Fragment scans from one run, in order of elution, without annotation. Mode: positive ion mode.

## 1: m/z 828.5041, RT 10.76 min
+++ (over 25%): m/z 184.0740
++ (5 to 25%): m/z 86.0973 125.0004 185.0776 756.5563
+ (up to 5%): m/z 60.0818 757.5605

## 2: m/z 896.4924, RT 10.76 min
+++ (over 25%): m/z 184.0740
++ (5 to 25%): m/z 86.0973 125.0004 185.0777 896.4958

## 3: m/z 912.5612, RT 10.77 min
+++ (over 25%): m/z 184.0740
++ (5 to 25%): m/z 86.0973 125.0003 185.0776 912.5481
+ (up to 5%): m/z 71.0737 91.9330 104.1076

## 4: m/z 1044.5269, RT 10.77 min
+++ (over 25%): m/z 86.0973 184.0740 1044.5281
++ (5 to 25%): m/z 91.9326 125.0005 185.0773 198.0898
+ (up to 5%): m/z 98.9850

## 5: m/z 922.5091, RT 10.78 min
+++ (over 25%): m/z 184.0740
++ (5 to 25%): m/z 86.0973 125.0004 185.0775 922.5097
+ (up to 5%): m/z 91.9315

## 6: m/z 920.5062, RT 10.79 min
+++ (over 25%): m/z 184.0740
++ (5 to 25%): m/z 86.0973 125.0004 920.5007
+ (up to 5%): m/z 185.0777 848.5538 884.5312

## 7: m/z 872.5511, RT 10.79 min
+++ (over 25%): m/z 86.0973 184.0741
++ (5 to 25%): m/z 125.0004 146.9824 872.5512
+ (up to 5%): m/z 71.0738 91.9331 185.0778 653.5098 813.4734

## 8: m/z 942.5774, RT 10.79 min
+++ (over 25%): m/z 184.0740
++ (5 to 25%): m/z 86.0973 125.0003 185.0771 906.6081
+ (up to 5%): m/z 71.0738 91.9281 651.4929 874.5693 907.6011

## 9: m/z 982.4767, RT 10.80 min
+++ (over 25%): m/z 86.0973 184.0740
++ (5 to 25%): m/z 125.0003 185.0771 982.4847
+ (up to 5%): m/z 71.0737 627.4966 846.5342 946.5122

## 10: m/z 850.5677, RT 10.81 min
+++ (over 25%): m/z 184.0740
++ (5 to 25%): m/z 86.0973 125.0004 185.0775 850.5714
+ (up to 5%): m/z 60.0817 146.9824

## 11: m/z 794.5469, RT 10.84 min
+++ (over 25%): m/z 86.0973 184.0741
++ (5 to 25%): m/z 91.9330 794.5494
+ (up to 5%): m/z 60.0815 125.0002 185.0777

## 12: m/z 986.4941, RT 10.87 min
+++ (over 25%): m/z 86.0973 184.0740
++ (5 to 25%): m/z 125.0005 185.0778 986.4917
+ (up to 5%): m/z 91.9332

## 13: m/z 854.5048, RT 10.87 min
+++ (over 25%): m/z 184.0741
++ (5 to 25%): m/z 86.0973 91.9304 125.0004 185.0772
+ (up to 5%): m/z 146.9824 186.0785 780.5576

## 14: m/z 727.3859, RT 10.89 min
+++ (over 25%): m/z 59.0613
++ (5 to 25%): m/z 184.0740 727.3860
+ (up to 5%): m/z 86.0973

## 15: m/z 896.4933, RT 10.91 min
+++ (over 25%): m/z 184.0740
++ (5 to 25%): m/z 86.0973 125.0004 185.0776 896.4950

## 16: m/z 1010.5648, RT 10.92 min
+++ (over 25%): m/z 184.0740
++ (5 to 25%): m/z 86.0973 125.0004 185.0777 1010.5685
+ (up to 5%): m/z 98.9848 104.1076 198.0893 974.5903

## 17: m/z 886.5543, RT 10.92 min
+++ (over 25%): m/z 184.0740
++ (5 to 25%): m/z 86.0973 125.0005 185.0783 828.5068 886.5588
+ (up to 5%): m/z 756.5527 792.5275 829.5074

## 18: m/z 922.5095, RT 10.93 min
+++ (over 25%): m/z 184.0740
++ (5 to 25%): m/z 86.0973 125.0004 185.0771 922.5156
+ (up to 5%): m/z 71.0737 91.9293

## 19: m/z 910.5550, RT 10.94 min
+++ (over 25%): m/z 184.0741
++ (5 to 25%): m/z 86.0973 125.0004 185.0776 910.5464
+ (up to 5%): m/z 71.0736 91.9321 874.5723

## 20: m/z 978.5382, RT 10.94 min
+++ (over 25%): m/z 184.0739
++ (5 to 25%): m/z 86.0973 91.9310 125.0004 185.0775 978.5420
+ (up to 5%): m/z 104.1078 198.0893 920.4979 942.5533

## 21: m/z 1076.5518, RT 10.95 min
+++ (over 25%): m/z 184.0740
++ (5 to 25%): m/z 86.0973 125.0004 185.0775 1076.5544
+ (up to 5%): m/z 91.9298 98.9847

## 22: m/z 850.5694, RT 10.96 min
+++ (over 25%): m/z 184.0740
++ (5 to 25%): m/z 86.0973 125.0004 185.0773 850.5718
+ (up to 5%): m/z 60.0818

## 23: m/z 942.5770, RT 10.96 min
+++ (over 25%): m/z 184.0741
++ (5 to 25%): m/z 86.0974 125.0004 942.5872
+ (up to 5%): m/z 71.0737 185.0781 906.6134

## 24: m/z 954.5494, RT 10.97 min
+++ (over 25%): m/z 184.0740
++ (5 to 25%): m/z 86.0973 91.9325 125.0005 185.0782 896.4936 897.5070
+ (up to 5%): m/z 895.4934

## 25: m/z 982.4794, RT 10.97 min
+++ (over 25%): m/z 184.0741
++ (5 to 25%): m/z 86.0973 125.0004 185.0778 982.4874
+ (up to 5%): m/z 71.0738 91.9330 104.1074 198.0897 946.5053

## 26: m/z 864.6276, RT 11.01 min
+++ (over 25%): m/z 184.0740
++ (5 to 25%): m/z 86.0973 125.0005 806.5721
+ (up to 5%): m/z 60.0818 91.9341 185.0773 807.5750

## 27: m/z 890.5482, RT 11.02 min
+++ (over 25%): m/z 184.0740
++ (5 to 25%): m/z 86.0973 91.9312 125.0004 185.0776 890.5472

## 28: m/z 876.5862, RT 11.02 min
+++ (over 25%): m/z 184.0740
++ (5 to 25%): m/z 86.0973 125.0003 185.0779
+ (up to 5%): m/z 91.9305

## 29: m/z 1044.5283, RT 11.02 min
+++ (over 25%): m/z 86.0973 184.0741 1044.5289
++ (5 to 25%): m/z 125.0004 198.0896
+ (up to 5%): m/z 185.0775 986.4971

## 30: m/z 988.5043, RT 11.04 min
+++ (over 25%): m/z 184.0741
++ (5 to 25%): m/z 86.0973 125.0004 185.0776 988.4963
+ (up to 5%): m/z 71.0738 91.9287 98.9850

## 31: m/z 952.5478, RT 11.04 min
+++ (over 25%): m/z 184.0741
++ (5 to 25%): m/z 86.0973 125.0005 894.4982 895.5008
+ (up to 5%): m/z 91.9326 185.0773

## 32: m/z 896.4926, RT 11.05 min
+++ (over 25%): m/z 184.0739
++ (5 to 25%): m/z 86.0973 125.0004 185.0776 896.4940

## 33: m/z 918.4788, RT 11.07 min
+++ (over 25%): m/z 86.0973 184.0741
++ (5 to 25%): m/z 91.9306 125.0007 146.9824 625.4845
+ (up to 5%): m/z 71.0737 185.0770 626.4806 859.4032

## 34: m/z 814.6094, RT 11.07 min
+++ (over 25%): m/z 184.0741
++ (5 to 25%): m/z 86.0973 125.0004 756.5587
+ (up to 5%): m/z 60.0817 88.1129 91.9337 185.0766 757.5585

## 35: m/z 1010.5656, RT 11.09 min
+++ (over 25%): m/z 184.0740
++ (5 to 25%): m/z 86.0973 125.0005 185.0777 1010.5707
+ (up to 5%): m/z 71.0740 98.9849 198.0900 942.5578 974.5822

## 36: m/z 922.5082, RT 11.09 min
+++ (over 25%): m/z 184.0739
++ (5 to 25%): m/z 86.0973 125.0004 185.0774 922.5114

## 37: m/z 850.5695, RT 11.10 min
+++ (over 25%): m/z 184.0740
++ (5 to 25%): m/z 86.0973 125.0005 850.5722
+ (up to 5%): m/z 60.0818 185.0776

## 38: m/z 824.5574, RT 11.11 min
+++ (over 25%): m/z 184.0740
++ (5 to 25%): m/z 86.0973 125.0004 824.5598
+ (up to 5%): m/z 60.0818 185.0781

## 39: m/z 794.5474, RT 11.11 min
+++ (over 25%): m/z 184.0741
++ (5 to 25%): m/z 86.0973 125.0004 185.0774 794.5491
+ (up to 5%): m/z 60.0817

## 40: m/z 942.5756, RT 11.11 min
+++ (over 25%): m/z 184.0741
++ (5 to 25%): m/z 86.0973 125.0004 942.5807
+ (up to 5%): m/z 98.9851 146.9823 185.0772

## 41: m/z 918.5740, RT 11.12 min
+++ (over 25%): m/z 86.0973 184.0740
++ (5 to 25%): m/z 125.0004 146.9821 625.4829 918.5734
+ (up to 5%): m/z 71.0739 185.0780 198.0896 626.4824

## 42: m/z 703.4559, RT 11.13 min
+++ (over 25%): m/z 184.0740 703.4562
++ (5 to 25%): m/z 86.0972 91.9320 119.0859 125.0004 185.0778
+ (up to 5%): m/z 60.0816 89.0604 120.0894

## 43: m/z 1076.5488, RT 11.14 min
+++ (over 25%): m/z 86.0973 184.0741 1076.5520
++ (5 to 25%): m/z 125.0004 185.0775
+ (up to 5%): m/z 91.9312 98.9849

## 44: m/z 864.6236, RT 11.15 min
+++ (over 25%): m/z 184.0739
++ (5 to 25%): m/z 86.0972 125.0003 806.5709 807.5748
+ (up to 5%): m/z 60.0817 185.0776

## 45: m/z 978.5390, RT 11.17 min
+++ (over 25%): m/z 86.0974 184.0742
++ (5 to 25%): m/z 91.9305 125.0004 185.0773 920.5826 978.5494
+ (up to 5%): m/z 104.1077 198.0900

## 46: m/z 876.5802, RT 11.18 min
+++ (over 25%): m/z 184.0740
++ (5 to 25%): m/z 86.0973 125.0004 185.0777 876.5812
+ (up to 5%): m/z 91.9276 91.9339

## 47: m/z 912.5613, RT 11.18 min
+++ (over 25%): m/z 86.0973 184.0741
++ (5 to 25%): m/z 91.9313 125.0004 185.0773 912.5602
+ (up to 5%): m/z 104.1078 198.0896

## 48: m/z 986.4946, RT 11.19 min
+++ (over 25%): m/z 86.0973 184.0740
++ (5 to 25%): m/z 91.9330 125.0005 146.9823 986.4968
+ (up to 5%): m/z 71.0738 104.1076 185.0776 918.4761

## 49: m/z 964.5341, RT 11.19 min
+++ (over 25%): m/z 86.0974 184.0741 964.5424
++ (5 to 25%): m/z 125.0004 146.9824 709.5397 828.5540
+ (up to 5%): m/z 91.9301 185.0776

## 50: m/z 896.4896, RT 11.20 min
+++ (over 25%): m/z 184.0740
++ (5 to 25%): m/z 86.0973 125.0004 185.0776 896.4940

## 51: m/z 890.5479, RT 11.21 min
+++ (over 25%): m/z 184.0741
++ (5 to 25%): m/z 86.0973 91.9302 125.0003 185.0771 890.5464
+ (up to 5%): m/z 198.0894

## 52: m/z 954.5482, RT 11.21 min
+++ (over 25%): m/z 184.0741
++ (5 to 25%): m/z 86.0973 125.0004 185.0779 896.4930 897.4966
+ (up to 5%): m/z 71.0739 91.9313 146.9823

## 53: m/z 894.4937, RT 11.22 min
+++ (over 25%): m/z 184.0740
++ (5 to 25%): m/z 86.0973 125.0004 894.4985
+ (up to 5%): m/z 185.0776

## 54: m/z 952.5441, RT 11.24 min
+++ (over 25%): m/z 86.0973 184.0739
++ (5 to 25%): m/z 91.9279 125.0004 894.4998 895.5005
+ (up to 5%): m/z 91.9338 146.9821 185.0777

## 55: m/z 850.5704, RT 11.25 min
+++ (over 25%): m/z 184.0740
++ (5 to 25%): m/z 86.0973 125.0004 850.5762
+ (up to 5%): m/z 60.0817 111.0924 170.1294 185.0777

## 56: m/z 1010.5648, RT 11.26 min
+++ (over 25%): m/z 184.0740
++ (5 to 25%): m/z 86.0973 125.0005
+ (up to 5%): m/z 71.0736 98.9851 185.0773 198.0896 974.5866

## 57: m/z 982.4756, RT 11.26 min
+++ (over 25%): m/z 86.0973 184.0741
++ (5 to 25%): m/z 125.0005 185.0772 198.0900

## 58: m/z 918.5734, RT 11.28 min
+++ (over 25%): m/z 184.0740
++ (5 to 25%): m/z 86.0973 125.0004 918.5872
+ (up to 5%): m/z 71.0739 185.0778 198.0895

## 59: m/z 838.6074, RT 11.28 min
+++ (over 25%): m/z 184.0740
++ (5 to 25%): m/z 86.0973 125.0004 780.5557
+ (up to 5%): m/z 60.0818 185.0777 781.5601

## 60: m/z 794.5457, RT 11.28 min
+++ (over 25%): m/z 184.0740
++ (5 to 25%): m/z 86.0973 125.0005 198.0898 794.5502
+ (up to 5%): m/z 60.0818 91.9338 114.1031 139.0160 185.0774

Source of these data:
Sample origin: Homo sapiens
Acquired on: Q-Exactive
Preparation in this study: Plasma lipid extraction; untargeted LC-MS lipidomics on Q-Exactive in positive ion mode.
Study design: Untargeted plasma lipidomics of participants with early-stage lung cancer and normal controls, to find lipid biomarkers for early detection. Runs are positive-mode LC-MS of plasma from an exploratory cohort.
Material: plasma
Clinical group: normal control
Method: positive mode LC-MS, Q-Exactive
Title: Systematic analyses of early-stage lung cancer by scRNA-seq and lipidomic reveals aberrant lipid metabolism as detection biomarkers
